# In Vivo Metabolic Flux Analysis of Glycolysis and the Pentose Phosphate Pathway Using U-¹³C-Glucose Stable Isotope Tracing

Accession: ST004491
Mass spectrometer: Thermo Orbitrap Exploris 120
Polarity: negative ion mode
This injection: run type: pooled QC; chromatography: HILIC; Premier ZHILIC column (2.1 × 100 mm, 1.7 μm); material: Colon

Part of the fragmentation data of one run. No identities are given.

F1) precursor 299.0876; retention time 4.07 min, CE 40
203.087 [26.88]
202.079 [30.03]
201.071 [12.26]
130.062 [29.35]
112.052 [2.48]
88.040 [100.00]

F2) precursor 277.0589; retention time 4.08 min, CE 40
203.087 [29.30]
202.079 [34.08]
201.072 [12.24]
124.007 [100.00]
88.040 [7.39]
79.957 [9.67]

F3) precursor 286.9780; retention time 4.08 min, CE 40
203.087 [3.86]
202.079 [4.79]
124.007 [100.00]
79.957 [13.35]

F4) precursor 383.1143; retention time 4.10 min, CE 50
383.113 [4.92]
203.087 [85.74]
202.079 [100.00]
201.072 [38.38]
134.047 [91.94]

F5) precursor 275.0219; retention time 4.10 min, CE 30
203.087 [69.87]
202.079 [100.00]
201.072 [30.13]
133.898 [3.20]
128.995 [2.91]
124.007 [4.73]
112.052 [3.52]
96.969 [4.23]
71.015 [3.11]

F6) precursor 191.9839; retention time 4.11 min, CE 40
176.960 [12.60]
132.971 [15.17]
59.014 [100.00]
57.907 [6.03]

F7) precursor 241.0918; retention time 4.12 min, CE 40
203.087 [9.91]
202.079 [11.06]
201.072 [5.00]
199.070 [2.77]
130.062 [20.51]
112.052 [3.20]
88.040 [100.00]

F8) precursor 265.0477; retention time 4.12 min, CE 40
265.048 [3.47]
203.087 [4.87]
202.079 [4.96]
124.007 [100.00]
118.051 [5.23]
96.960 [2.29]
79.957 [8.73]
74.025 [3.27]

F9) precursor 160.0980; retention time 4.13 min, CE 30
133.027 [100.00]
126.292 [19.21]
106.285 [18.86]
71.449 [19.12]

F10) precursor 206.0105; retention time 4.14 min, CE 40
203.087 [13.38]
202.079 [15.95]
201.072 [5.19]
124.008 [100.00]
79.957 [16.54]

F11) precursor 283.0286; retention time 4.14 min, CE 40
203.087 [31.37]
202.079 [40.06]
201.072 [13.34]
201.026 [81.30]
159.016 [2.23]
157.035 [6.58]
119.054 [3.38]
118.970 [2.98]
118.051 [3.12]
59.014 [100.00]

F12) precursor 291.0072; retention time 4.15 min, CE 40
236.050 [3.79]
217.860 [3.18]
203.087 [83.20]
202.079 [100.00]
201.072 [30.52]
141.018 [21.48]
127.001 [45.92]
59.014 [62.79]
56.000 [3.65]

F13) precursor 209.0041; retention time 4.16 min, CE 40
203.087 [80.13]
202.103 [4.34]
202.079 [100.00]
201.072 [30.05]
141.017 [4.95]
127.001 [17.31]
59.014 [45.73]

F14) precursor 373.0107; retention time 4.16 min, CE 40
319.975 [3.25]
209.004 [8.50]
203.087 [75.44]
202.079 [100.00]
201.072 [35.01]
200.934 [3.14]
141.017 [54.74]
127.001 [82.91]
59.014 [74.32]

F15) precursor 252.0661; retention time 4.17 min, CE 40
252.066 [100.00]
203.087 [82.86]
202.079 [95.21]
201.072 [32.91]
197.993 [3.42]
170.044 [6.35]
124.007 [18.41]
106.982 [9.70]
93.888 [2.90]
88.040 [28.64]
80.965 [10.28]
79.958 [18.02]
59.014 [4.52]

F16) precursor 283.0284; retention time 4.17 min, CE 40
203.087 [73.54]
202.079 [100.00]
202.027 [38.48]
201.071 [35.13]
201.026 [6.16]
60.017 [5.58]
59.014 [42.58]

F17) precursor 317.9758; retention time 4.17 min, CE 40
293.225 [2.63]
235.974 [42.29]
203.087 [77.98]
202.079 [83.30]
201.072 [23.72]
191.984 [11.57]
176.961 [4.82]
141.017 [4.25]
94.996 [2.81]
86.092 [3.15]
59.014 [100.00]

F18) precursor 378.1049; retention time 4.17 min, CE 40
378.103 [25.42]
203.087 [77.83]
202.079 [100.00]
201.072 [36.50]
174.017 [6.46]
145.061 [2.96]
102.050 [2.84]

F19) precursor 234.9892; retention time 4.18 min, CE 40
206.996 [7.51]
203.087 [39.97]
202.079 [47.58]
201.072 [16.96]
188.985 [4.41]
175.963 [5.63]
131.973 [5.93]
87.983 [2.41]
59.014 [100.00]

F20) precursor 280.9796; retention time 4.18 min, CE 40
203.087 [95.51]
202.079 [100.00]
201.071 [47.31]
193.909 [3.98]
116.973 [20.23]

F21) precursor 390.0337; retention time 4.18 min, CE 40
203.087 [86.43]
202.079 [100.00]
201.072 [42.72]
144.025 [10.39]
143.022 [19.71]
142.020 [15.98]
141.017 [23.67]
98.091 [4.00]
61.989 [4.69]
61.018 [11.79]
60.017 [11.88]
59.014 [48.41]

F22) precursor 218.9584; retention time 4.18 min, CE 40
203.087 [93.21]
202.103 [2.85]
202.079 [100.00]
202.054 [3.92]
201.072 [40.28]
201.028 [3.04]
193.201 [2.40]
174.967 [3.47]
159.946 [3.77]
115.956 [3.65]

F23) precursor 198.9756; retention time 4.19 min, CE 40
118.051 [100.00]
117.057 [28.22]
116.973 [40.97]
91.080 [31.79]
74.025 [88.57]

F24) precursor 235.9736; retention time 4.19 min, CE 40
203.087 [91.41]
202.103 [3.12]
202.079 [100.00]
202.054 [2.66]
201.071 [37.04]
194.984 [2.93]
182.029 [2.24]
177.959 [4.16]
144.034 [2.35]
133.969 [6.93]
60.017 [9.18]
59.014 [89.16]

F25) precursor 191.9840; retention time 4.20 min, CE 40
168.638 [11.38]
115.821 [10.24]
115.699 [11.05]
59.014 [100.00]
51.995 [10.69]
50.306 [10.86]

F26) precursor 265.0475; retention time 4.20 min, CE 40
265.049 [2.75]
203.087 [91.41]
202.103 [2.78]
202.079 [100.00]
201.072 [39.04]
124.008 [62.21]
118.856 [2.47]
96.961 [7.46]
79.958 [5.90]

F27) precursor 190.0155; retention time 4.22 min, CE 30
175.963 [12.95]
131.973 [16.66]
109.017 [69.34]
108.012 [64.45]
79.889 [9.14]
77.873 [10.39]
64.970 [16.35]
63.962 [100.00]
59.014 [18.90]

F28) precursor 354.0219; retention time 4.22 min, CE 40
203.087 [29.49]
202.079 [35.30]
201.071 [11.90]
190.016 [36.35]
145.966 [6.79]
141.017 [28.61]
108.013 [100.00]
64.970 [8.80]
63.962 [46.19]
59.014 [47.39]

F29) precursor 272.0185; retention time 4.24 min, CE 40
203.087 [29.76]
202.079 [33.18]
201.072 [12.96]
190.016 [23.69]
145.966 [8.56]
141.017 [11.15]
108.013 [100.00]
64.970 [10.13]
63.962 [55.13]
59.014 [34.69]

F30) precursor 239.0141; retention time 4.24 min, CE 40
203.087 [11.98]
202.079 [12.73]
201.071 [4.90]
194.964 [11.30]
150.914 [2.88]
108.013 [100.00]
64.970 [14.73]
63.962 [89.79]
59.014 [5.10]

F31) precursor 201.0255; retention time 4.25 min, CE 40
160.016 [2.03]
158.037 [4.83]
60.017 [12.79]
59.014 [100.00]

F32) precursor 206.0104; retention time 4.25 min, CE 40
203.087 [72.02]
202.079 [84.03]
201.071 [31.15]
201.028 [3.49]
155.802 [2.37]
150.976 [2.13]
145.840 [2.73]
124.008 [100.00]
108.012 [3.04]
85.101 [2.63]
79.957 [16.71]
63.963 [7.55]

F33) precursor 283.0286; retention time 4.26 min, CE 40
203.086 [54.98]
202.079 [63.38]
201.071 [21.75]
201.026 [88.77]
159.014 [4.23]
157.035 [6.82]
118.051 [2.82]
59.014 [100.00]

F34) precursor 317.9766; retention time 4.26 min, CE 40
279.715 [2.38]
235.974 [32.71]
203.087 [85.94]
202.079 [100.00]
202.054 [2.75]
201.072 [32.96]
201.031 [3.21]
191.984 [8.21]
165.806 [2.99]
141.017 [4.93]
86.994 [2.44]
59.014 [91.41]

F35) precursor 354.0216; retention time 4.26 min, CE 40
273.090 [3.63]
203.087 [84.28]
202.079 [100.00]
201.072 [38.04]
201.028 [2.81]
191.019 [10.46]
190.016 [11.55]
145.966 [4.85]
142.021 [6.40]
141.017 [8.45]
135.999 [2.70]
109.016 [10.70]
108.013 [33.72]
64.970 [4.21]
63.962 [21.92]
60.017 [6.27]
59.014 [22.92]
54.988 [2.99]

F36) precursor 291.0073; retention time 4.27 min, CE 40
203.087 [94.43]
202.079 [100.00]
201.071 [40.43]
141.017 [6.71]
131.977 [3.40]
127.002 [16.20]
80.983 [3.18]
59.014 [18.80]

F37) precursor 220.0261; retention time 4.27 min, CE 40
203.087 [80.81]
202.079 [100.00]
201.071 [35.47]
201.025 [3.57]
199.165 [2.77]
175.976 [9.58]
170.838 [2.62]
160.944 [3.03]
135.030 [5.20]
129.162 [3.35]
108.013 [22.97]
89.024 [72.66]
64.970 [4.01]
63.963 [28.81]

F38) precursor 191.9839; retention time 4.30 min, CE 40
176.961 [11.94]
132.971 [19.10]
110.008 [9.40]
88.981 [6.73]
65.958 [6.20]
59.014 [100.00]
51.969 [4.62]

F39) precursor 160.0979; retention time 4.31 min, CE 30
160.098 [18.86]
133.027 [100.00]
117.929 [67.87]
116.929 [36.45]
115.950 [30.30]
90.003 [17.54]
66.010 [22.28]

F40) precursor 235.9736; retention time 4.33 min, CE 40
203.087 [19.84]
202.079 [21.73]
201.072 [7.55]
194.982 [2.46]
192.984 [2.51]
177.958 [3.47]
133.968 [5.60]
116.929 [7.18]
89.978 [2.42]
80.965 [3.41]
79.957 [2.29]
60.017 [8.77]
59.014 [100.00]

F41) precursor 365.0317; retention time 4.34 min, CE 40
292.979 [3.45]
283.265 [4.51]
245.094 [9.56]
203.087 [100.00]
203.050 [3.26]
202.079 [87.01]
202.054 [4.03]
201.886 [3.42]
201.072 [33.79]
201.026 [84.33]
157.037 [3.64]
143.136 [2.98]
78.959 [3.65]
59.014 [63.92]

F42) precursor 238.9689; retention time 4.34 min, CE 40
223.029 [10.48]
207.040 [4.68]
203.086 [90.53]
202.079 [100.00]
201.071 [39.55]
201.026 [3.38]
181.087 [3.18]
165.132 [3.63]
59.014 [62.26]

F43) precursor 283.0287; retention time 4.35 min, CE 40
203.087 [79.85]
202.079 [90.22]
202.056 [2.40]
201.071 [28.23]
201.026 [91.34]
157.036 [4.89]
59.014 [100.00]

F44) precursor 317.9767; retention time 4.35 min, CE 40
313.005 [2.98]
291.217 [2.84]
235.974 [31.45]
216.064 [3.26]
203.087 [81.15]
202.079 [100.00]
201.071 [37.26]
201.025 [4.40]
191.985 [4.86]
91.100 [2.98]
77.924 [2.97]
67.068 [2.97]
59.014 [67.53]

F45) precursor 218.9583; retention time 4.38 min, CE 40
203.087 [92.09]
203.052 [3.45]
202.979 [2.70]
202.079 [100.00]
202.054 [2.90]
201.072 [41.09]
201.026 [6.67]
177.902 [2.23]
174.970 [4.37]
159.946 [11.15]
115.955 [8.51]
59.014 [10.42]

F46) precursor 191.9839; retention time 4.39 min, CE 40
176.961 [10.40]
132.971 [13.67]
113.641 [4.01]
107.407 [4.64]
103.656 [5.06]
63.517 [4.81]
59.014 [100.00]
50.151 [3.66]

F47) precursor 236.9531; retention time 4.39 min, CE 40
203.087 [24.55]
202.079 [29.69]
201.072 [11.68]
194.982 [2.21]
192.986 [2.28]
177.958 [3.81]
133.968 [4.14]
116.929 [39.87]
89.978 [2.24]
80.965 [2.27]
79.957 [2.09]
60.017 [7.06]
59.014 [100.00]

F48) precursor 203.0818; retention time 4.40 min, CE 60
201.071 [11.57]
161.013 [2.35]
159.034 [2.08]
61.988 [9.94]
61.018 [2.97]
60.017 [2.44]
59.014 [100.00]

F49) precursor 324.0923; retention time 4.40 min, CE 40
324.092 [56.30]
264.070 [7.07]
203.087 [83.50]
203.058 [4.31]
203.054 [3.16]
202.079 [100.00]
202.054 [4.21]
201.071 [39.01]
201.026 [3.65]
174.017 [10.13]
113.996 [13.57]

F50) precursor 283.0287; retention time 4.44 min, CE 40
203.087 [81.09]
202.079 [100.00]
201.071 [38.21]
201.026 [75.08]
198.045 [2.82]
191.163 [2.57]
157.036 [5.49]
136.863 [2.90]
94.009 [3.35]
79.072 [3.07]
59.014 [78.09]

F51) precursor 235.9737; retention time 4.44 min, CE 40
203.087 [18.05]
202.079 [20.56]
201.072 [7.21]
194.983 [4.24]
192.984 [2.25]
177.959 [3.60]
133.968 [5.96]
116.929 [3.13]
89.978 [2.10]
60.017 [8.12]
59.014 [100.00]

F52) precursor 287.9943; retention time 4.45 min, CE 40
227.974 [5.02]
203.975 [5.47]
203.087 [85.79]
202.079 [100.00]
202.057 [3.77]
201.072 [32.91]
143.952 [3.30]
71.888 [2.60]
65.006 [2.97]
59.014 [87.01]
56.021 [2.74]

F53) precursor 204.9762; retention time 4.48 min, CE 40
203.087 [85.94]
202.079 [100.00]
201.071 [41.60]
160.986 [6.98]
131.960 [3.61]
127.930 [3.63]
116.997 [4.91]
110.950 [6.74]
109.942 [3.54]
90.934 [5.56]
74.025 [8.22]

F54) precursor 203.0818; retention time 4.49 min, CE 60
201.072 [23.72]
61.018 [2.38]
59.014 [100.00]

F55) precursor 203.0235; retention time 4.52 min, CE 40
203.023 [12.59]
201.071 [16.72]
201.023 [2.13]
159.034 [3.64]
145.062 [7.77]
127.052 [3.34]
59.014 [100.00]

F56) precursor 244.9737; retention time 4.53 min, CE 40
244.977 [3.33]
203.087 [15.65]
202.079 [18.96]
201.072 [8.03]
200.984 [8.29]
171.007 [40.16]
152.996 [86.04]
140.963 [2.30]
96.970 [7.57]
82.030 [2.40]
78.959 [100.00]

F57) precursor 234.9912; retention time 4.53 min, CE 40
216.982 [3.84]
203.087 [25.56]
202.079 [32.10]
201.071 [13.40]
175.962 [4.98]
172.991 [2.33]
131.973 [7.53]
94.981 [8.96]
87.983 [2.56]
76.970 [4.60]
59.014 [100.00]

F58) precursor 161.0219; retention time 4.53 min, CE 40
161.022 [100.00]
145.027 [31.40]
118.928 [9.11]
118.016 [32.15]
116.929 [29.30]
74.063 [8.47]
73.030 [9.20]
71.014 [13.17]
66.010 [28.61]
59.014 [29.86]

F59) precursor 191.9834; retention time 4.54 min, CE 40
176.960 [7.79]
132.971 [9.14]
87.022 [8.29]
59.014 [100.00]
58.927 [7.54]

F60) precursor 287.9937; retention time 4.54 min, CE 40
227.974 [4.76]
203.973 [9.92]
203.087 [84.03]
202.079 [100.00]
201.072 [33.37]
201.027 [3.52]
129.993 [2.96]
59.014 [73.05]

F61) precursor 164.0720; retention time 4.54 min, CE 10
164.072 [100.00]
147.045 [38.28]

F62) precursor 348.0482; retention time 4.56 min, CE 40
331.023 [4.44]
313.996 [94.68]
313.009 [7.95]
267.991 [4.68]
239.996 [7.22]
203.087 [85.60]
202.963 [9.06]
202.079 [100.00]
201.071 [38.94]
186.969 [79.59]
184.953 [5.55]
140.963 [11.82]
128.035 [32.23]
82.030 [4.34]

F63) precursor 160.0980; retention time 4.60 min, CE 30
160.098 [38.57]
133.027 [82.23]
117.929 [100.00]
116.929 [36.82]
115.950 [32.64]
100.926 [29.25]
66.010 [24.98]

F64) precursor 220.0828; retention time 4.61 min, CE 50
203.087 [90.62]
202.079 [100.00]
201.072 [39.28]
92.908 [3.26]
59.014 [3.63]

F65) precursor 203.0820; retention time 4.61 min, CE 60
201.071 [24.37]
161.012 [2.37]
159.034 [2.87]
60.017 [3.07]
59.014 [100.00]

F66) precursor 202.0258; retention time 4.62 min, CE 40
202.028 [14.18]
158.037 [3.52]
141.936 [2.51]
60.017 [14.58]
59.014 [100.00]

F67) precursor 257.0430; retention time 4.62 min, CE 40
257.043 [2.60]
203.087 [33.01]
202.079 [37.99]
201.071 [12.96]
145.062 [2.83]
122.985 [4.95]
78.959 [3.42]
59.014 [100.00]

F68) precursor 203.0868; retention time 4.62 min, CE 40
203.087 [54.59]
201.072 [26.27]
201.025 [2.23]
161.012 [3.07]
159.034 [3.41]
61.018 [3.11]
60.017 [3.11]
59.091 [2.07]
59.014 [100.00]

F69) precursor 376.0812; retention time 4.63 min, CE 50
368.807 [2.85]
302.160 [2.80]
250.025 [2.99]
203.087 [78.56]
202.079 [100.00]
201.071 [33.35]
172.091 [2.98]
118.052 [5.93]
74.025 [6.46]

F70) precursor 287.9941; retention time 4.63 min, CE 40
227.974 [6.33]
203.973 [8.53]
203.087 [81.35]
203.051 [3.78]
202.079 [86.28]
202.059 [3.20]
201.071 [30.47]
201.032 [2.46]
143.952 [3.84]
66.946 [2.54]
60.964 [2.79]
59.014 [100.00]

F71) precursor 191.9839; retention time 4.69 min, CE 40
176.960 [10.64]
139.604 [4.38]
132.971 [17.79]
65.257 [4.14]
61.826 [4.48]
59.014 [100.00]

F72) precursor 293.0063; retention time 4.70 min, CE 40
293.006 [3.57]
236.106 [9.25]
233.969 [12.66]
221.155 [14.97]
220.148 [10.57]
203.087 [86.47]
202.079 [100.00]
201.072 [38.06]
201.028 [4.30]
189.978 [3.12]
114.020 [3.07]
96.960 [6.26]
71.014 [2.64]

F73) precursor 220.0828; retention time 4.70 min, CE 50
203.087 [85.64]
202.079 [100.00]
202.054 [5.29]
201.072 [39.84]
201.027 [2.46]
144.945 [7.25]
135.030 [3.38]
132.940 [2.51]
119.036 [2.55]
100.955 [8.41]
86.939 [4.00]
75.008 [2.16]
59.014 [11.87]
51.016 [2.21]

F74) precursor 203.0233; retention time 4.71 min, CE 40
203.023 [11.52]
201.072 [23.62]
161.013 [2.21]
159.033 [4.46]
60.017 [2.71]
59.014 [100.00]
